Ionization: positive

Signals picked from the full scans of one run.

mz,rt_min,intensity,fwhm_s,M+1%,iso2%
498.265,2.34,8.2e3,3,-,-
160.076,2.34,7.5e3,2,-,-
622.826,2.34,7.5e3,3,-,-
447.133,2.34,6.8e3,1,-,-
389.205,2.34,6.6e3,2,-,-
373.001,2.34,6.5e3,2,-,-
91.054,2.34,4.7e3,2,-,-
341.011,2.34,4.7e3,2,-,-
329.194,2.34,4.3e3,4,-,-
302.082,2.34,3.9e3,2,-,-
622.327,2.34,2.0e4,2,-,-
622.076,2.34,1.6e4,3,88,-
442.996,2.34,1.3e4,2,52,-
443.244,2.34,1.3e4,3,-,-
497.864,2.34,8.5e3,3,-,-
389.200,2.34,6.7e3,2,-,-
631.815,2.34,5.4e3,2,-,-
452.482,2.34,4.8e3,2,-,-
505.654,2.34,4.4e3,2,-,-
590.316,2.35,1.9e4,3,67,-
366.188,2.35,1.3e4,3,69,-
261.140,2.35,7.0e3,2,-,-
318.167,2.35,4.3e3,4,-,-
498.467,2.35,4.2e3,3,-,-
439.241,2.35,1.3e4,2,61,-
548.773,2.35,7.6e3,2,60,-
416.245,2.36,9.9e3,3,49,-
472.452,2.36,4.4e3,3,-,-
472.253,2.36,4.3e3,3,-,-
182.081,2.37,5.8e3,2,-,-
547.633,2.37,4.7e3,2,91,-
378.641,2.37,6.8e3,2,41,-
367.655,2.37,6.6e3,2,-,-
405.603,2.37,6.5e3,2,42,-
410.227,2.37,6.1e3,2,-,-
236.070,2.37,4.5e3,5,-,-
279.092,2.38,7.2e3,6,-,-
577.264,2.38,7.1e3,2,-,-
257.979,2.38,5.0e3,8,-,-
543.320,2.38,4.5e3,2,42,-
